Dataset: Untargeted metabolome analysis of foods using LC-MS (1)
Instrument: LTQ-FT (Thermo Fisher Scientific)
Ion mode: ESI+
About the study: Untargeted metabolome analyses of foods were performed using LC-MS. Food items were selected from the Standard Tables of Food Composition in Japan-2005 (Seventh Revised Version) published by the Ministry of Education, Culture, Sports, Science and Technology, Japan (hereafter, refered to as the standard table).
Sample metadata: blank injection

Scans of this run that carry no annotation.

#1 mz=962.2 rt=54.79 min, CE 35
# M/Z	Int. %
847.6	100

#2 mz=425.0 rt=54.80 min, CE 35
# M/Z	Int. %
407.0	100
415.5	79
379.3	66
257.8	53
254.4	49
366.1	40
395.2	40
209.3	33
402.1	32
213.0	12
365.4	11

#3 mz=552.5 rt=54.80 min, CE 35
# M/Z	Int. %
434.3	100
459.8	97
408.4	81
532.8	73
355.9	72
517.3	48
515.8	29
387.6	25
534.9	22

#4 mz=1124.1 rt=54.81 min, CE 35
# M/Z	Int. %
1107.0	100

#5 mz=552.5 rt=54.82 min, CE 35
# M/Z	Int. %
490.6	100
510.2	42
220.2	29
270.1	23
552.4	20
535.6	14

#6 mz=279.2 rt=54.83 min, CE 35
# M/Z	Int. %
204.8	100
148.9	24
120.8	13
237.0	12
247.7	7
261.3	6
95.0	5
250.9	4

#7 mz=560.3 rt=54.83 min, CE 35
# M/Z	Int. %
287.2	100
488.6	89
433.4	71
531.0	63
525.3	53
403.2	40
192.4	20
502.3	15

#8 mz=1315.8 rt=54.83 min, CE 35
# M/Z	Int. %
665.0	100

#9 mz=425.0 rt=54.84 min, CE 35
# M/Z	Int. %
407.3	100
365.2	38
191.0	26
253.4	21
378.9	15
325.2	11
395.1	11
389.4	8
290.4	8

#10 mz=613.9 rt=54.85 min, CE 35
# M/Z	Int. %
596.0	100

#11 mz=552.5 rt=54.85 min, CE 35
# M/Z	Int. %
535.2	100
223.1	96
542.5	73
499.1	37

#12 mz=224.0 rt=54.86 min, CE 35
# M/Z	Int. %
182.9	100
207.1	26
205.9	8
203.6	5

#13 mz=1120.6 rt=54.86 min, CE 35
# M/Z	Int. %
843.5	100

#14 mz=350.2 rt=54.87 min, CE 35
# M/Z	Int. %
181.7	100
331.8	47
212.9	43
243.2	42
167.1	33
333.1	19
278.1	16
193.1	11

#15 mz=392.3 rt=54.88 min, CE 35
# M/Z	Int. %
280.0	100
293.5	47
357.0	38
375.0	37
149.9	37
288.0	27
148.9	23
156.8	20
368.7	20
211.0	16
262.0	14

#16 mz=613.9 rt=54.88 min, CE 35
# M/Z	Int. %
571.1	100
604.2	58
484.3	35
527.6	28
586.7	27
499.8	22
479.5	11

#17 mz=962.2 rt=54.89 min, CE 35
# M/Z	Int. %
384.1	100
518.8	36

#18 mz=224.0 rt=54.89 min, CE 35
# M/Z	Int. %
182.9	100
207.0	27
178.0	5
200.9	5

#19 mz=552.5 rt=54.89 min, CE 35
# M/Z	Int. %
511.8	100
433.9	59

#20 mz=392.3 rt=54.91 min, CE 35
# M/Z	Int. %
260.8	100
374.0	85
335.3	76
229.2	41
197.4	33
217.6	29
278.9	29
166.5	28
163.1	24
282.6	13

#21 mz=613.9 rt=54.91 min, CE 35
# M/Z	Int. %
463.2	100
595.5	81
350.1	67
157.0	63
439.2	60
398.6	31
476.1	26

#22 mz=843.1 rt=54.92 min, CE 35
# M/Z	Int. %
714.6	100

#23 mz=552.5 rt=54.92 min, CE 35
# M/Z	Int. %
527.6	100
409.6	49
517.4	41
456.3	39
304.1	32
489.3	29

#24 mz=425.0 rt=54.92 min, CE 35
# M/Z	Int. %
396.4	100
381.1	86
407.0	83
407.6	32
337.3	27
331.1	18
366.2	13

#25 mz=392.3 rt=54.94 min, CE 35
# M/Z	Int. %
149.0	100
280.0	62
166.8	45
361.1	37
246.8	36
338.8	31
168.0	31
188.9	21
221.0	15
237.2	14
348.3	14
261.1	11
374.3	11
150.0	10
193.9	7
283.8	7
356.6	5
131.3	5

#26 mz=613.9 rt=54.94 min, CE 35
# M/Z	Int. %
578.6	100
329.4	94
594.6	81
440.7	80
554.4	53
425.7	40

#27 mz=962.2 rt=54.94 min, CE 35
# M/Z	Int. %
925.8	100
543.5	36
446.1	35

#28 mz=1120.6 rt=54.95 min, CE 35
# M/Z	Int. %
676.8	100

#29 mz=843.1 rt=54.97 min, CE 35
# M/Z	Int. %
485.1	100
771.2	54
547.0	36
806.8	27
826.2	21
788.8	14
825.0	4

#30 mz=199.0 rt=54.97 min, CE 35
# M/Z	Int. %
180.9	100
111.1	76
96.9	76
157.8	73
121.1	42
106.7	38
139.0	34
85.1	30
181.5	28
182.1	25
71.1	22
83.1	15
66.9	15
171.2	14
164.0	14
125.6	13
86.3	13
162.1	12
99.1	11
129.2	11
101.8	10
123.9	9
95.1	9
135.2	8
122.9	8
101.0	7
140.9	7
156.2	7
199.2	6
82.2	6
81.0	5
122.1	5

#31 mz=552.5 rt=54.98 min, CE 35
# M/Z	Int. %
377.4	100
421.1	100
429.0	93
365.3	29
326.2	23
380.2	21

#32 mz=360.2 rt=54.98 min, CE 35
# M/Z	Int. %
343.0	100
342.2	84
330.2	79
194.7	30
315.2	30
289.3	26
209.2	19
268.2	17
297.2	15
325.0	14
182.9	14
255.3	13
229.5	11
276.0	10
253.3	10
329.0	9
150.7	8
236.8	8
269.1	7
230.9	6
189.1	5
275.2	5

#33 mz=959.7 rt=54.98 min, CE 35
# M/Z	Int. %
857.4	100
329.8	70
898.4	43
467.5	32
853.3	26

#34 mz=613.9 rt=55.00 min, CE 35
# M/Z	Int. %
600.8	100
352.9	53

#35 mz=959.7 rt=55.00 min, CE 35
# M/Z	Int. %
944.8	100

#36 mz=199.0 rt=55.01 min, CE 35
# M/Z	Int. %
107.1	100
158.0	94
181.0	61
82.9	58
96.8	46
162.8	44
99.9	43
85.9	35
98.1	34
69.1	23
109.1	22
110.8	20
135.1	19
113.9	18
141.2	18
99.2	17
128.0	16
171.1	15
121.3	15

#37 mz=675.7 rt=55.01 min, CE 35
# M/Z	Int. %
406.0	100
664.3	91
458.2	40

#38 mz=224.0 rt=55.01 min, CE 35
# M/Z	Int. %
183.0	100
207.1	35
206.1	23
196.1	11
200.7	6
193.0	5
147.2	5
195.0	4

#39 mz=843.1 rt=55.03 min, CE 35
# M/Z	Int. %
711.3	100
807.1	47
715.3	29

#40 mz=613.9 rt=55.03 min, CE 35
# M/Z	Int. %
596.0	100
